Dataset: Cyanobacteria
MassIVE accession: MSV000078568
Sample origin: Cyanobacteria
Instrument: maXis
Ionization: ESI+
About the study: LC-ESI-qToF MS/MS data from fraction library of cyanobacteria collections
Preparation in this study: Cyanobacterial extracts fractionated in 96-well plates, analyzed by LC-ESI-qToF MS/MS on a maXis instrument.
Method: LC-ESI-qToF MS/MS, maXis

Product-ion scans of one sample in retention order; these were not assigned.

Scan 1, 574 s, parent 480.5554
235.1971 7
270.3061 7
304.1210 7
324.1971 6
343.1723 8
437.2883 6
441.3346 7
450.3272 8
465.5334 7
480.5499 100

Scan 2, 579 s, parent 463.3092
95.0852 24
133.1015 28
153.0996 28
209.0788 20
259.9433 20
349.3123 20
400.2881 25
403.2763 23
461.2722 22
463.3024 100

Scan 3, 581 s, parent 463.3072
161.0761 19
217.0206 20
234.1941 18
235.1331 24
242.2882 22
270.3237 20
400.4276 19
423.3267 16
460.7939 37
463.3032 100

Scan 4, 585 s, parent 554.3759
186.1283 7
194.1522 6
543.3854 7
551.3471 7
551.3869 8
551.6290 7
552.3656 14
552.3995 9
552.4472 9
554.3693 100

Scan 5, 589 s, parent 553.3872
138.0349 8
265.2551 8
276.1619 8
330.2417 9
382.1543 9
518.2908 9
550.0484 8
551.3275 19
551.5860 12
553.3798 100

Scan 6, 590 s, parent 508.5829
177.1084 7
188.0993 8
256.2650 12
256.3001 5
284.2989 8
302.1702 4
500.3656 5
505.3374 6
506.5607 5
508.5777 100

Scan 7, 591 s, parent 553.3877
139.1102 10
268.1085 9
274.0591 9
315.1662 10
453.3393 11
508.5484 15
550.6198 12
551.3270 50
551.4469 16
553.3814 100

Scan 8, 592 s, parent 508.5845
158.0893 51
232.1336 62
238.2500 50
256.2671 100
259.2668 53
373.7044 63
443.3054 55
492.5647 50
505.4357 77
506.3668 55

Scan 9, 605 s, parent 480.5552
121.0966 3
139.0703 2
203.1049 2
242.2820 3
253.2171 2
413.2581 2
441.3398 2
444.3041 3
464.5117 3
480.5513 100

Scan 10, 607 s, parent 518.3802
249.0622 17
271.2034 10
305.1287 47
306.1302 18
361.1937 60
362.1978 10
417.2591 19
418.2513 15
473.3209 100
474.3239 16

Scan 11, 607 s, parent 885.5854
226.9499 12
411.4745 12
413.2665 70
414.2746 12
466.4976 12
494.5742 15
495.3003 100
496.3021 45
497.3053 17
885.5771 22

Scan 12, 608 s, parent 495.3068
226.9522 4
312.3242 1
325.8512 1
475.3278 1
492.5408 1
493.3812 1
493.5479 1
495.3004 100

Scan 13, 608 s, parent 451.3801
167.1000 8
268.9304 7
284.8210 8
325.8045 9
339.1876 7
341.1624 8
383.2906 7
413.2649 18
449.3269 7
451.3752 100

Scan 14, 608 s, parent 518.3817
249.0658 17
305.1301 42
361.1934 60
362.1904 22
417.2552 17
451.3748 51
452.3795 15
473.3159 100
474.3212 38
518.3747 22

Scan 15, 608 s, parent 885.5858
323.1623 11
410.4698 20
411.4712 10
413.2641 52
414.2675 10
494.5660 19
495.2975 100
495.5688 15
496.3007 40
885.5746 11

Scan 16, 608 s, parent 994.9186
226.9501 11
361.1955 12
468.9767 8
474.3247 9
518.3806 12
522.5972 100
523.6010 56
524.6035 23
856.8619 8
994.9069 12

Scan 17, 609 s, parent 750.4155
158.9814 6
226.9514 15
413.2679 7
653.3142 7
693.3409 16
694.3555 8
709.3799 100
710.3819 49
711.3808 68
712.3832 33

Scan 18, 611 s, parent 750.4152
656.3088 4
692.4786 5
693.3392 5
695.3580 7
709.3774 100
710.3840 52
711.3774 42
712.3792 22
713.3894 5
716.3849 4

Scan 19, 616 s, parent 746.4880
200.9537 7
226.9531 7
362.1936 10
476.2622 19
477.2643 9
693.3489 6
709.3818 100
710.3827 24
711.3800 9
746.4802 47

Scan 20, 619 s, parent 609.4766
150.1223 5
211.0924 6
306.8936 5
497.3343 5
525.2279 5
573.3448 7
576.8990 5
606.4216 6
607.4468 6
609.4688 100

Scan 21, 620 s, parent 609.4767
226.9536 10
336.9333 7
404.9084 12
500.1031 6
606.3939 8
606.4547 6
607.4006 7
607.4556 15
607.5978 6
609.4711 100

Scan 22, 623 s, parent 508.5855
255.1427 5
256.2621 10
270.3115 9
284.2986 9
306.8925 7
312.7996 5
467.3399 6
505.8200 5
506.5392 6
508.5793 100

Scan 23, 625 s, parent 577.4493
226.9544 10
234.8890 6
307.2005 6
430.9319 7
439.1592 9
535.3821 6
574.3874 8
575.3721 9
575.4184 12
577.4445 100

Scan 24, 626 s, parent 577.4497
177.1623 5
293.2101 9
327.7583 5
467.3459 8
507.1378 5
511.3280 6
545.4509 7
571.8434 5
575.4001 8
577.4427 100

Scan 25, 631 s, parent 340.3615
162.9126 7
184.8896 6
212.0970 7
215.0928 7
221.2305 7
242.0590 6
254.3013 7
338.1091 13
338.3447 11
340.3571 100

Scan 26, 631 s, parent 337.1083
142.0219 44
160.9701 45
200.8634 43
226.2136 36
258.2968 54
296.3246 40
303.3061 37
313.7934 38
337.1042 100

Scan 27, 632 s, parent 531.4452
142.9579 41
181.0936 47
193.1110 35
226.9566 100
289.1738 37
362.9292 47
393.1492 44
460.8665 36
529.3160 75
529.8080 45

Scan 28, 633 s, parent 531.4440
158.9655 5
226.9509 6
334.8177 3
395.0887 4
420.7709 3
454.1656 3
487.3393 4
529.3094 9
529.4082 5
531.4370 100

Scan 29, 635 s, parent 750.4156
693.3491 5
709.3799 100
710.3837 55
711.3782 47
712.3801 17
713.3849 5
750.4045 2

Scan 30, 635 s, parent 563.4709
158.9631 100
226.9529 96
235.2091 24
285.1064 27
295.0922 25
362.9241 99
401.0806 23
430.9066 30
545.4691 24
561.4224 39

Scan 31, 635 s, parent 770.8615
158.9629 40
226.9516 100
263.1257 20
362.9257 25
430.9136 46
432.9250 15
473.0698 17
498.9020 23
566.8867 26
634.8666 22

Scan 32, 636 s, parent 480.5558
197.2063 4
256.2996 5
378.3433 3
413.2690 7
441.2953 9
442.3116 5
460.0764 3
464.5125 4
477.8451 4
480.5490 100

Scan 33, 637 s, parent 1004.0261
158.9649 6
226.9505 10
362.9258 6
375.9508 5
456.8464 6
494.5652 100
495.5692 35
496.5666 11
585.4615 5
586.4544 5

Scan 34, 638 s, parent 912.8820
226.9508 18
306.9004 17
369.2815 10
457.8293 10
469.3712 14
494.5658 100
495.5679 54
526.9119 10
909.6312 24
910.6438 12

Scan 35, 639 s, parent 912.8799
226.9550 15
244.9285 5
362.9301 6
439.8059 5
464.2908 5
469.3630 7
494.5643 100
495.5648 50
496.5782 12
909.6459 6

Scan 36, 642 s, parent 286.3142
97.0645 5
98.9608 4
144.1002 4
217.0796 4
218.9986 4
265.2782 4
268.3046 8
281.6998 4
284.2925 11
286.3105 100

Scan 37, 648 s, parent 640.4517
130.1585 8
158.9615 7
191.1773 6
214.1584 6
235.0950 11
399.2700 7
636.4102 6
637.9565 7
638.4642 12
640.4437 100

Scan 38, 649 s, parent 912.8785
226.9514 31
336.9156 8
350.7947 8
351.8131 8
430.9152 16
442.2932 8
494.5672 100
495.5655 38
586.4705 8
909.6483 9

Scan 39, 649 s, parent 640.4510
136.1219 4
226.9559 5
404.9191 4
430.9167 3
470.9187 3
515.7253 4
583.6927 3
637.9680 8
638.4599 8
640.4445 100

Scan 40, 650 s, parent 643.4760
226.9526 12
235.0948 19
243.9206 8
336.9302 8
611.4116 8
640.4435 100
640.9465 99
641.4478 27
641.9525 16
643.4758 17

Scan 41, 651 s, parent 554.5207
139.0773 72
146.1113 77
185.1305 80
253.2122 100
426.2224 65
524.3477 71
551.3481 77
551.4376 77
551.8448 69
552.3679 91

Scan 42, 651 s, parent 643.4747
226.9502 12
235.1350 14
260.8972 10
268.2258 10
639.6820 13
640.4417 100
640.9456 93
641.4466 58
641.9469 51
643.4676 17

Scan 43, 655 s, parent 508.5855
268.3073 3
308.8980 3
371.1604 3
372.1632 6
443.3145 4
449.8054 3
505.3571 3
506.5269 14
506.5656 6
508.5792 100

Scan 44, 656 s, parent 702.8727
158.9636 21
226.9530 100
273.1803 13
362.9248 26
430.9129 78
431.9220 23
498.9009 25
566.8988 19
669.4780 15
700.5080 15

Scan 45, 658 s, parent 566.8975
158.9656 43
184.0975 13
226.9523 100
294.9444 23
313.2166 25
362.9244 41
369.2242 13
417.1172 13
430.9101 35
564.5986 14

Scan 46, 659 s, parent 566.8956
158.9629 27
226.9526 100
294.9400 28
313.2153 11
362.9283 67
363.9302 12
398.4037 14
430.9173 62
431.9243 16
564.4314 13

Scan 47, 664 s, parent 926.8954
226.9513 9
362.9237 14
388.8494 9
454.9426 12
494.5669 100
495.5702 33
496.5862 11
498.9014 10
921.9943 12
923.0211 11

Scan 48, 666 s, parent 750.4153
693.3527 4
695.3473 3
709.3814 100
710.3828 53
711.3812 54
712.3846 20
713.3758 4
750.4089 4

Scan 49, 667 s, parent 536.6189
113.0697 10
254.2869 12
270.3098 15
292.1463 9
336.9233 10
453.2043 9
469.7948 11
492.5441 10
533.3503 10
536.6129 100

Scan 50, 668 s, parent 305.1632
135.0536 7
211.9580 11
235.1363 8
263.1622 9
280.0365 9
303.0672 10
303.1087 8
303.1850 7
305.1592 100

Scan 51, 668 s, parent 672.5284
234.1596 14
235.1314 20
274.1913 22
343.2202 12
498.8994 10
669.4647 100
669.9687 62
670.4672 24
670.9664 13
672.5259 11

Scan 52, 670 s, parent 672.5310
226.9548 10
235.1288 21
274.1904 11
275.1587 17
315.1973 15
344.2219 15
669.4635 87
669.9645 100
670.4662 48
670.9703 14

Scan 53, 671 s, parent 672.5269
146.1156 15
235.1309 23
274.1949 13
275.1971 10
430.9156 12
625.5130 11
640.4580 9
669.4672 100
669.9669 99
670.4678 55

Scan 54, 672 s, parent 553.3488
327.2241 8
385.1485 5
441.2151 12
492.5450 5
497.2802 100
498.2852 33
499.2850 9
550.4260 5
550.6296 12
551.3651 8

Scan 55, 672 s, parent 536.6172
275.1181 11
284.3005 13
336.8098 16
362.9381 15
492.5402 16
520.5842 13
533.3477 20
534.4522 19
534.5888 12
536.6107 100

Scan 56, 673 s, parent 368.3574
187.0582 4
252.8774 4
282.3163 78
283.3187 22
308.3338 9
309.3344 5
326.3427 49
327.3417 10
366.1338 4
368.3542 100

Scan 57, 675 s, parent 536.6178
257.2711 9
453.7781 8
492.5521 9
493.5526 14
520.5828 11
533.4241 8
534.3389 8
534.3807 8
534.4524 18
536.6129 100

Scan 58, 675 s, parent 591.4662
158.9657 15
252.8785 13
388.8421 13
492.5511 18
493.5521 17
497.2781 14
549.3685 13
588.4821 12
589.3854 22
591.4596 100

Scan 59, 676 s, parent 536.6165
158.9691 10
282.3084 9
284.2943 13
412.6870 9
478.5289 11
492.5485 19
533.4616 12
533.9899 9
534.4445 18
536.6104 100

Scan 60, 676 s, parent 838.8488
136.1638 13
158.9633 37
200.9496 21
226.9534 100
430.9178 39
494.5489 15
566.8906 20
702.8720 24
770.7952 13
770.8524 15

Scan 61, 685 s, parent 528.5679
226.9529 39
282.3227 9
312.3251 48
340.3567 32
341.3543 15
362.9248 10
480.5119 18
481.5177 15
525.2855 12
526.5544 100

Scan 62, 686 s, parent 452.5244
187.0405 5
314.9826 3
345.8729 3
370.8399 3
384.9489 3
405.1889 3
449.3625 4
450.2246 4
450.5312 3
452.5190 100

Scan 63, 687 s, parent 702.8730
158.9640 73
226.9525 100
362.9263 48
430.9129 95
498.9015 49
566.8884 34
634.8811 21
669.9822 18
698.9821 72
699.4875 49

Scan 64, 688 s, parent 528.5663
226.9482 29
270.3180 9
282.3107 10
312.3252 35
313.3290 13
340.3579 19
480.5162 10
481.5161 13
526.5556 100
528.5640 15

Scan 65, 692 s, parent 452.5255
158.9612 53
174.9543 60
187.0394 100
196.1343 58
243.9543 60
263.1360 55
303.1637 54
318.8973 61
384.9680 59
450.2129 53

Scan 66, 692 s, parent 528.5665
226.9534 46
242.2858 12
312.2191 11
312.3260 37
340.3551 25
480.5063 29
481.5128 13
525.2902 13
526.5555 100
528.5607 16

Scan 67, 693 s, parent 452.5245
187.0357 3
188.0419 3
216.9267 5
242.2880 3
249.9152 3
261.0290 4
380.0327 3
413.2803 3
450.7535 5
452.5182 100

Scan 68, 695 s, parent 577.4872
226.9535 65
282.3087 98
309.3038 64
480.5110 74
492.5536 69
493.5608 55
535.8210 63
546.5901 67
575.3997 91
575.4633 100

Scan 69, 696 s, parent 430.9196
158.9655 15
161.0230 6
162.9303 7
226.9525 100
227.9574 7
294.9398 6
295.9511 5
320.8802 6
396.2172 6
429.3300 15

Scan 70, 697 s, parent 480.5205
97.0985 6
228.2295 9
256.2628 23
257.2602 6
268.2975 6
284.3090 7
394.7291 8
426.9377 7
477.5109 7
480.5146 100

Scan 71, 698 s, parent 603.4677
123.0978 12
226.9504 32
243.2463 11
281.2462 13
329.2550 12
362.9298 13
566.8851 17
600.5604 16
601.5252 13
603.4639 100

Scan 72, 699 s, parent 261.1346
122.0995 6
128.9962 6
141.9317 9
147.1066 7
176.1464 8
191.1826 8
233.1536 6
259.1540 12
259.2800 6
261.1310 100

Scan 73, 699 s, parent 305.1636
113.0484 7
158.0693 13
162.9049 9
190.8992 9
265.8842 8
286.1661 8
303.1393 11
303.2228 8
305.1593 100

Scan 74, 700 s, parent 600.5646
158.9617 54
226.9493 100
291.1953 34
294.9406 53
362.9196 58
430.9106 34
498.9089 47
566.8978 38
598.5139 42
600.5654 34

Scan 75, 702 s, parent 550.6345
155.0709 16
281.2483 13
315.1483 16
343.1353 16
349.3604 13
485.2909 14
492.5503 34
493.5549 15
548.6213 18
550.6263 100

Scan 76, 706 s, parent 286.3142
240.2565 10
241.1333 8
268.2675 8
268.2936 9
270.2858 10
284.3299 8
286.3102 100

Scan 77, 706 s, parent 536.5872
235.2087 45
265.9600 49
284.2952 56
284.3325 56
285.2958 44
494.5324 75
533.4693 57
534.3251 45
534.5598 82
534.5909 100

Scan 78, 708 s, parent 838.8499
158.9619 12
226.9516 100
227.9615 10
279.1691 11
362.9232 12
430.9168 14
494.5572 10
566.8893 23
702.8601 17
770.8414 15

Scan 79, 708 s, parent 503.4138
161.0252 6
184.8873 9
226.9422 6
320.8670 9
371.1515 7
500.5212 8
501.3289 18
501.3722 10
501.5266 10
503.4064 100

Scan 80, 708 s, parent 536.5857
64.0172 37
226.9525 46
254.2880 39
265.9642 48
284.2946 53
326.3536 51
471.7921 45
494.5273 68
495.5257 44
534.5520 100

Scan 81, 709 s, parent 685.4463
146.1149 37
158.9635 48
214.1535 29
226.9520 26
226.9859 29
248.1810 27
250.8531 27
368.1878 30
379.2410 33
683.4378 100

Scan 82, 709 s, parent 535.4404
226.9556 100
256.2582 46
268.3002 45
284.2958 61
284.3302 97
492.5442 64
520.5829 47
521.5613 56
532.5402 55
533.4506 53

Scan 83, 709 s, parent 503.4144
222.0714 4
278.2852 5
373.2151 4
437.2337 6
457.2852 4
500.5193 12
501.3414 8
501.4283 5
501.5202 5
503.4076 100

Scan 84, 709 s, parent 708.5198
439.2028 33
494.5641 21
495.2655 100
496.2687 19
497.2722 29
551.3271 61
552.3349 51
663.4524 90
664.4501 27
708.5119 59

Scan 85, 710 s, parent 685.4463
223.0987 41
664.4624 43
681.6992 31
683.4296 100

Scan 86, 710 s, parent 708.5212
439.2031 23
440.2078 9
495.2646 100
496.2678 31
551.3285 44
552.3248 18
607.3944 11
663.4538 50
664.4584 31
665.4623 10

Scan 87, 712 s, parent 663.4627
158.9642 29
226.9546 49
362.9289 36
439.2026 69
440.2004 23
495.2637 59
551.3351 28
608.3994 29
661.4824 36
663.4549 100

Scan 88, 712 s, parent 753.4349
226.9496 14
362.9252 10
419.7462 7
619.4274 7
684.4249 9
685.4336 100
686.4394 45
687.4442 18
709.3973 10
751.5248 10

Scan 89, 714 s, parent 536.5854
264.8754 48
265.9602 57
282.3170 42
284.2931 88
336.9265 93
478.5405 57
494.5249 94
534.3303 68
534.5673 100
534.8441 52

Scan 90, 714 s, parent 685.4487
685.4370 100

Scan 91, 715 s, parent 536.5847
209.1819 8
254.2821 9
265.9633 20
282.2779 9
284.2981 11
284.3318 11
506.5670 9
534.3374 8
534.5586 18
536.5770 100

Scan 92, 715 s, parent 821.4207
157.0822 14
158.9601 11
161.1066 17
163.1205 13
226.9503 19
362.9199 12
498.9052 14
685.4341 100
686.4337 57
687.4396 16

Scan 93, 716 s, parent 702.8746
158.9626 49
226.9530 92
430.9139 100
439.1988 22
495.2646 89
498.9000 31
551.3303 23
566.8885 35
663.4532 79
699.4860 22

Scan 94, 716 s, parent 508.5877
256.2625 12
339.1647 9
376.3396 11
439.1454 14
492.5440 17
504.8260 9
505.3449 9
505.5125 16
506.5299 16
508.5834 100

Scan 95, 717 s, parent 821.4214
96.8827 9
162.1307 14
226.9538 18
372.1622 9
372.8075 9
488.8522 11
685.4368 100
686.4419 51
687.4405 20
819.5906 13

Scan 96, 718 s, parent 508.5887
228.1045 17
235.1324 8
270.3109 16
298.3450 8
339.1720 9
371.2069 8
439.1547 7
490.5434 8
506.5280 8
508.5824 100

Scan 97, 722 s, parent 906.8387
158.9650 17
226.9521 100
227.9590 12
362.9278 17
479.2751 10
498.8964 11
566.8908 12
634.8734 14
702.8611 19
770.8430 15

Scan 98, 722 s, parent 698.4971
158.9673 16
221.1237 10
226.9522 100
311.2960 12
362.9249 12
430.9181 31
498.8975 14
566.8862 23
653.5464 16
698.4913 39

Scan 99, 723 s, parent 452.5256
177.1674 77
216.9205 81
282.9561 92
315.1852 77
339.8690 100
352.8131 75
385.1759 75
385.2255 75
419.1554 79
449.1320 79

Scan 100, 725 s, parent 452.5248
186.0547 9
190.9808 8
216.9206 8
236.0858 8
242.1855 10
242.2939 8
286.3172 9
383.1931 8
449.2587 9
452.5190 100
